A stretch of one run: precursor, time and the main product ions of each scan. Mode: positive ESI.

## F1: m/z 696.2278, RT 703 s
696.2268 100.00
692.9766 27.60
692.7145 15.09
692.6818 16.38
692.4883 17.67
681.7229 26.95
679.4664 17.25
670.5916 14.87
670.4659 14.66
612.4219 25.44
584.3978 19.41
583.9080 23.71
583.4034 20.48
551.1017 15.09
545.3858 23.06
525.8698 15.52
512.7031 18.76
505.3456 15.96
496.8358 15.09
487.8345 24.79
475.1020 15.31
426.2866 16.81
373.2469 23.06
351.7343 17.03
339.1942 18.76
303.2199 16.16
244.1714 17.25
124.0874 16.38

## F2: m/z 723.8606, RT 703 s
721.8996 43.58
721.6966 43.58
713.6815 45.26
712.9011 42.48
707.2439 83.24
705.8380 39.67
680.8233 46.39
641.4462 53.64
612.9478 48.05
574.3970 44.70
554.3880 59.24
531.7075 39.67
497.9900 40.79
496.8239 41.92
496.3411 40.79
475.0934 39.11
474.3570 46.95
467.8322 100.00
467.3212 43.58
436.7466 42.48
409.2775 64.24
389.2560 43.01
384.2595 39.67
342.7439 43.01
331.2271 40.23
302.2411 44.70
177.1196 41.36
117.0962 50.30

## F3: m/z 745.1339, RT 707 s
745.1313 100.00
743.4578 24.37
730.6259 8.70
729.1812 9.28
699.9724 8.94
699.9355 13.22
671.4017 8.36
670.4141 10.10
575.3460 8.12
555.3516 12.18
522.6453 10.33
507.2454 8.23
489.9394 9.28
467.7773 8.47
454.9344 8.23
447.2706 12.52
429.2542 12.65
424.8983 7.89
409.2418 23.55
387.2225 8.00
374.2368 8.00
369.2161 8.59
359.1972 7.89
357.8723 8.94
327.1065 8.36
292.1587 9.40
278.9812 7.65
146.0928 8.36

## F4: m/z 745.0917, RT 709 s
745.0925 100.00
743.4469 11.52
743.3913 10.83
742.4038 7.05
728.8959 12.41
700.3480 6.75
696.6600 7.75
695.9151 7.25
660.3354 7.75
612.3428 7.75
584.3214 7.45
544.5258 7.35
525.2858 9.54
504.4982 7.55
474.9190 7.15
466.7326 7.25
442.9432 6.95
425.2225 7.94
416.2321 7.35
409.2014 7.15
408.2131 7.55
343.2006 7.25
331.1686 8.74
288.8557 7.05
273.1638 8.44
212.8682 7.15
194.9821 10.03
140.0534 11.32

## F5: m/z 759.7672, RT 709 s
759.7679 100.00
754.4764 16.21
720.7849 19.45
714.9105 14.59
655.8836 17.60
654.8404 15.74
639.6539 13.89
612.3313 15.05
525.2896 21.07
521.9523 14.35
511.2806 13.89
496.7726 15.98
496.2820 21.30
488.1795 15.27
487.2664 16.21
466.7669 14.59
461.0299 13.89
455.2435 14.59
431.2222 25.23
415.8875 15.74
402.7212 16.44
379.1847 23.16
365.4501 17.13
313.1576 15.98
244.1331 16.21
216.8991 14.12
179.8397 15.51
115.0656 15.51

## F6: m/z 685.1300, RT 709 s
685.1334 100.00
683.3548 32.34
682.6218 33.20
681.8761 38.74
681.6144 60.02
680.4902 32.34
663.4243 32.34
653.9912 32.34
583.3171 47.67
547.2707 30.64
525.8110 29.79
505.2805 49.81
502.6024 29.79
489.7443 34.90
448.9206 35.34
447.2375 38.74
439.2526 32.78
438.2411 40.86
429.2475 50.68
396.8746 30.64
380.1937 36.19
351.1917 39.59
322.1669 32.78
257.7989 31.93
228.7904 32.34
215.1189 31.49
177.0930 45.11
87.0378 31.49

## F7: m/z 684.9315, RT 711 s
684.9376 100.00
682.1836 41.69
681.9186 39.35
681.8284 28.82
681.7132 24.41
681.4307 35.60
681.2471 28.82
655.9282 30.18
643.8015 22.71
641.9064 24.08
611.3936 23.05
583.3650 33.22
553.8517 25.09
553.3372 23.40
545.3442 23.40
533.3298 24.08
457.1036 24.08
450.9955 25.43
447.2788 31.20
444.2747 24.41
396.9125 29.49
380.2372 35.60
379.7827 23.40
371.2334 32.88
351.8723 27.47
351.7066 27.13
331.2004 34.59
153.0901 24.75

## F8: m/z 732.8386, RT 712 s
732.8485 100.00
730.0889 21.45
729.1099 14.43
718.8207 14.64
718.3272 16.28
703.0793 17.11
696.5631 14.84
672.9454 17.32
613.7656 15.67
583.4812 30.10
470.4563 15.05
469.3713 15.47
438.3382 15.88
435.6908 15.47
409.8994 15.05
409.3270 31.54
401.8211 17.11
391.9554 14.84
366.9872 15.26
329.2536 19.59
313.2426 21.45
302.2501 25.15
293.7392 15.05
276.2486 14.84
247.8607 14.64
217.0892 15.05
208.1610 14.22
154.1089 16.70

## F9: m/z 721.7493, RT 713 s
721.7476 100.00
718.7928 25.68
718.5038 58.13
702.7429 31.42
685.4937 34.14
684.9775 25.68
526.3677 25.68
525.3545 34.80
487.3254 27.37
467.3958 25.00
467.3232 37.84
447.3378 34.80
447.3003 30.76
439.1231 26.69
438.3043 31.42
416.9605 26.03
409.2722 51.69
380.2527 37.84
377.9194 27.03
377.2665 39.21
371.2438 38.53
350.7218 41.22
333.2135 26.37
247.8407 33.11
227.1359 24.68
177.1157 41.22
166.0952 28.38
157.1034 30.41

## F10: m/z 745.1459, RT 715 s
745.1454 100.00
742.1433 3.16
740.5250 3.52
737.4835 3.79
736.2090 3.32
729.9871 3.05
700.4332 3.12
698.0647 3.87
679.4418 3.09
661.4103 3.24
555.3337 4.96
554.8560 4.14
545.8370 3.01
525.3325 3.09
467.7920 4.03
467.2835 8.67
448.2698 5.51
447.2748 5.59
438.7713 4.61
438.2635 6.68
409.2522 3.09
380.2339 5.08
371.2145 3.20
313.6765 3.16
313.1904 5.67
273.1713 4.57
186.1159 7.93
175.1255 4.85

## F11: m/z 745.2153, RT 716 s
745.2166 100.00
743.5398 3.67
741.5143 3.39
737.5485 2.80
729.2623 2.94
710.5317 3.56
669.4210 2.66
621.4514 2.87
564.4141 2.84
563.4020 3.01
554.3993 2.56
505.3615 2.77
496.8584 4.36
496.3583 2.66
471.0935 2.66
467.8361 2.66
448.3125 2.66
447.3233 2.80
409.2917 4.98
402.7641 2.66
379.2592 2.60
371.2512 3.08
342.2307 5.74
331.2293 3.32
302.2285 3.32
244.1798 4.08
197.1352 2.56
176.8138 2.80

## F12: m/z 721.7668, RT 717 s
721.7711 100.00
718.5164 36.30
710.1151 17.63
685.2362 15.92
679.4938 18.90
648.7822 17.41
612.4667 17.20
571.1676 17.83
554.3929 23.35
547.3754 16.98
545.3912 18.90
525.3947 21.02
522.7159 15.92
508.3624 15.71
474.3395 15.50
468.3333 17.41
467.3268 31.84
447.3201 23.99
438.8131 21.66
409.2811 28.66
380.2667 27.61
371.2569 34.81
343.2280 21.02
292.9590 19.53
233.1853 23.78
222.1358 17.41
166.1084 17.63
118.9793 16.98

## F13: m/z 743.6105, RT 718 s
740.5701 43.16
740.2512 40.99
739.8171 40.43
728.0760 45.36
711.0677 46.46
710.5528 70.51
707.2738 45.36
702.5435 42.07
679.5409 62.84
562.3895 40.99
561.4224 41.53
554.9214 42.07
553.4173 59.57
525.4047 61.18
496.3941 81.98
467.8683 64.50
467.4055 45.90
467.3627 44.26
438.8314 50.83
438.3321 47.53
419.1138 43.73
410.0024 40.43
409.8149 100.00
389.2959 39.89
371.7929 53.56
322.7405 47.00
249.9349 41.53
140.0891 57.91

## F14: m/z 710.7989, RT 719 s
710.8091 100.00
708.0540 29.54
707.5428 32.78
696.5135 32.78
583.9622 30.76
540.9208 31.98
533.4196 34.00
525.4147 71.22
497.4349 29.15
493.7306 28.74
491.8814 29.15
475.3387 31.98
455.8474 29.15
447.3375 34.80
434.8508 29.15
429.6718 33.59
409.3097 79.74
390.3145 27.93
380.2844 46.13
373.2741 28.33
367.0320 29.15
306.2346 47.35
186.1412 32.78
151.1002 31.57
124.0975 28.33
115.0874 30.35
109.1245 29.54
96.9373 31.98

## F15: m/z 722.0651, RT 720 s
722.0684 100.00
719.5753 16.03
719.2922 18.46
706.9061 15.61
699.5653 20.90
692.0265 18.25
686.2856 15.82
670.5376 16.03
649.5478 16.83
642.0133 17.85
612.9808 16.83
583.4642 20.08
532.0899 24.95
524.7278 18.66
518.0322 17.44
475.0447 15.01
460.3754 15.42
438.8417 16.83
435.3489 15.61
416.3211 15.01
409.3189 27.39
391.3130 21.50
389.3060 17.24
377.2980 18.66
351.7801 16.43
199.9972 15.21
199.1181 15.82
157.1210 16.03

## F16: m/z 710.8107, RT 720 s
710.8090 100.00
708.3358 19.06
707.8193 28.61
707.5690 49.90
707.3104 62.84
707.0634 27.38
663.5031 18.58
622.5101 24.69
621.5001 27.38
582.9471 18.34
566.4385 18.58
561.5001 18.34
551.9077 20.29
537.4044 22.50
505.4087 23.22
496.3902 38.41
493.3958 20.55
448.3660 19.32
438.3391 49.38
435.3515 18.34
409.3234 22.26
389.2948 26.41
353.2843 18.10
331.2480 19.06
313.2361 18.58
307.7357 18.82
244.1973 28.36
163.0165 26.17

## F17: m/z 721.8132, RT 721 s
721.8129 100.00
718.5599 48.53
718.1593 15.76
707.3214 21.78
699.5599 16.59
692.5421 15.76
641.5085 30.91
612.4915 21.58
564.1866 18.46
563.4310 15.35
555.3300 17.83
554.4333 20.75
525.8954 20.32
498.7209 17.83
496.3854 26.75
494.0480 22.19
490.7041 16.59
467.3660 16.18
447.3549 20.95
442.0222 17.01
438.3373 27.59
247.8574 15.56
244.2027 17.22
233.2050 15.15
199.1231 15.35
186.1461 17.01
117.1095 25.09
109.1233 15.15

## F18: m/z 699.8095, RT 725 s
699.8153 100.00
697.0688 28.79
696.5593 30.31
696.3116 30.31
679.5414 35.24
642.0306 28.04
629.8245 25.77
608.4797 32.20
583.9646 27.27
583.4605 38.28
545.9329 26.14
525.9213 43.55
525.6765 28.42
525.4212 28.79
512.7480 32.97
505.4006 39.01
496.3944 40.15
494.7620 29.18
494.0503 27.27
488.3972 26.14
474.3740 26.14
447.3549 26.14
406.9774 28.04
380.2918 31.83
166.1143 25.77
164.1130 29.18
158.9810 28.42
101.0735 39.01

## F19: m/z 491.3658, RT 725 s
491.3611 100.00
489.3642 15.98
489.2894 19.01
445.3911 14.33
432.9758 15.98
421.2703 13.77
366.3849 13.50
353.2133 16.25
329.0920 16.25
328.2847 13.22
319.2560 17.08
305.2782 14.88
299.2434 13.50
297.1150 17.63
287.1963 15.43
287.1642 13.77
253.0773 15.15
248.1237 16.53
237.1465 15.43
236.1097 14.05
233.2135 14.05
231.0871 24.24
227.0582 18.18
203.0926 15.43
149.0009 16.53
147.1366 17.36
140.0892 29.76
111.0208 15.98

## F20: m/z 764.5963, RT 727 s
764.6008 100.00
763.0915 24.57
761.6194 20.48
761.3270 27.99
759.3936 21.49
747.3176 25.25
747.2849 22.87
740.0427 22.19
738.9020 22.87
683.9356 31.40
607.3440 27.64
574.9524 21.16
525.4297 20.81
496.3987 23.55
496.3885 20.81
496.3708 26.96
467.3934 23.20
453.9825 22.52
438.8324 37.87
438.3312 23.20
434.6777 20.13
416.3073 22.87
408.2945 21.16
397.3026 23.20
351.7592 25.93
293.2169 23.89
259.1955 20.81
159.1542 22.19

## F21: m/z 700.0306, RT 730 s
700.0303 100.00
697.0203 34.63
696.7621 20.79
696.5414 20.22
696.2719 28.27
695.6375 21.61
685.5185 25.21
681.0334 22.16
663.0117 21.06
605.4554 22.16
583.9442 21.89
554.4167 32.42
505.3809 25.78
496.8684 20.50
467.8591 21.34
467.3303 22.72
454.6620 21.06
445.3242 19.95
429.3365 19.95
409.8038 20.50
409.3092 30.74
380.2785 31.59
377.2552 21.34
371.7806 20.22
327.2516 27.99
193.1342 27.42
140.0835 21.34
117.1031 21.61

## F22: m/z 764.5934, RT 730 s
764.5962 100.00
761.0641 10.80
747.5745 10.06
747.0637 14.94
732.0450 9.76
729.0789 10.06
721.5511 9.91
709.5487 12.13
706.3380 10.06
691.0308 10.95
680.5309 11.54
591.9329 9.62
555.4137 10.65
525.3843 10.21
496.3682 10.80
468.3442 9.62
467.3429 18.49
458.8512 9.62
438.8292 9.62
420.3301 13.02
409.2996 13.61
396.9673 10.51
351.2588 10.06
322.2361 10.51
313.7388 9.62
165.0275 10.80
118.1050 10.06
87.0518 18.64

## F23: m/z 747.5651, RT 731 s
747.5700 100.00
745.5795 51.39
745.2350 51.87
744.9504 60.73
744.5649 47.66
742.4998 34.57
718.0246 36.45
707.2831 39.71
583.9393 47.20
583.4338 35.04
581.8232 35.52
576.1309 34.57
554.9563 49.05
518.0411 32.24
513.3956 48.59
496.8637 40.66
493.6950 55.13
467.3477 45.79
434.3056 33.19
415.9797 32.70
381.0406 54.21
371.7647 42.53
248.8520 41.58
244.1825 51.87
195.0288 45.33
186.1356 39.71
171.1120 38.78
109.0803 31.78

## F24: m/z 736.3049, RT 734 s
736.2992 100.00
733.0493 20.84
721.8220 12.34
699.5233 12.82
676.5090 13.62
621.4717 16.19
597.4281 12.34
582.4069 12.34
554.4244 20.68
525.3983 18.75
505.3862 12.82
502.0389 13.46
496.3667 23.07
494.0309 12.18
493.7040 12.98
489.6969 12.34
438.8196 15.22
438.3283 19.56
435.3160 23.72
429.3082 19.23
389.2821 18.10
380.7770 14.10
380.2775 12.18
351.2650 20.35
331.2383 16.03
209.8181 13.46
173.1251 12.18
117.1004 19.40

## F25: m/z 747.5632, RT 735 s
747.5582 100.00
745.5375 22.42
745.2303 16.47
744.9105 24.21
722.1517 14.88
711.5278 17.07
711.2914 16.27
689.0019 15.87
679.5322 14.88
671.0134 17.07
666.6022 15.28
494.0442 21.03
474.0092 17.07
438.3242 22.22
410.8049 14.28
409.8102 24.01
409.3023 16.08
377.2769 14.69
358.2474 14.09
343.2507 15.08
302.7332 14.28
250.1860 17.86
215.1646 17.26
172.1169 14.28
135.0905 19.25
133.0992 15.87
117.1042 19.04
81.0773 14.69

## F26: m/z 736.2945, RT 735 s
736.2947 100.00
732.8028 43.27
722.0385 38.08
721.5665 34.20
700.2640 67.52
700.0248 38.95
699.7584 35.92
670.4907 47.59
625.7622 41.11
620.0959 38.08
583.4224 38.08
561.4065 35.92
554.9036 34.63
554.4013 42.42
553.4114 35.49
545.4033 42.86
525.8907 41.11
525.3820 48.92
507.3387 33.76
496.3798 58.01
491.9330 38.52
438.3263 62.33
435.3192 45.89
371.2779 44.60
313.2218 45.43
197.1272 35.92
146.1047 38.08
90.9825 34.20

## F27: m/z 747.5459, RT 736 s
747.5472 100.00
745.1426 19.07
710.7614 17.60
696.2610 16.87
634.8058 18.58
621.4647 21.03
583.4243 32.03
551.3156 19.31
533.3714 19.07
525.8866 22.01
503.7003 17.60
497.8636 17.36
496.8648 24.45
487.3474 17.85
464.3367 18.33
438.3164 17.36
437.2293 28.37
435.9997 18.33
435.3358 18.82
409.2964 27.64
380.2758 19.56
376.9328 20.53
273.7266 17.60
267.8708 17.85
244.1821 19.31
195.0184 22.50
187.1335 16.87
118.1053 17.60

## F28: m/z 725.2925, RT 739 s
725.2884 100.00
723.4975 18.25
722.2855 29.25
722.0256 32.25
721.8354 17.00
721.5244 21.00
699.5165 17.25
689.4967 19.25
689.0218 31.74
622.4877 18.01
621.4547 21.75
583.4355 32.50
554.9177 31.25
497.3727 23.00
496.3633 18.25
487.3602 18.75
467.3478 23.50
460.3369 23.25
454.9952 18.01
454.6680 18.75
438.3200 28.25
409.7892 28.49
409.2916 23.00
402.7701 17.00
390.2769 37.74
331.2303 20.25
215.1564 21.00
133.0982 17.25

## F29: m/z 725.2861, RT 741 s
725.2883 100.00
722.2908 19.90
721.9325 15.62
721.7744 25.98
710.9584 14.97
641.9904 13.32
612.9578 15.95
610.7068 13.82
610.2942 13.49
583.4315 22.53
503.7099 13.82
499.3735 13.82
496.8650 15.95
495.3390 12.34
455.3169 12.50
438.8317 12.01
437.3213 13.16
401.9400 12.17
389.2676 15.30
380.7838 18.59
380.2741 13.16
313.2204 28.30
266.9608 12.99
244.1793 13.82
196.1322 12.01
186.1456 21.72
157.1334 13.32
157.1109 12.01

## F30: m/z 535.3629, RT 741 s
535.3621 100.00
532.3946 9.49
489.2080 9.67
477.3819 10.40
469.4059 8.58
460.8439 8.58
442.1905 9.31
401.2429 10.58
385.2303 9.67
382.6633 12.77
381.2296 13.87
367.2811 11.50
361.2370 9.67
355.2880 16.06
350.9508 10.95
338.1978 11.86
337.0909 13.50
263.1450 10.77
246.0312 10.77
243.1894 10.22
239.0436 9.67
200.0775 8.58
197.1191 8.39
163.0191 12.59
158.9715 9.31
140.0815 10.03
133.1139 10.77
96.9258 10.22

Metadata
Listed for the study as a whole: Staphylococcus aureus, Staphylococcus haemolyticus, Acinetobacter pittii, Pantoea conspicua
Mass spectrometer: maXis
Study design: Bacterial isolates from the International Space Station were extracted with 50% methanol and profiled by C18 LC-MS/MS in positive mode. The study pairs metabolomic data with metagenomes of each isolate. Runs include isolate samples, solvent and resuspension buffer blanks.
Method: C18 reversed phase, positive mode, maXis Impact
Extract: 50% methanol
Material: bacterial isolate extract
Project: Metabolome vs Metagenome Project
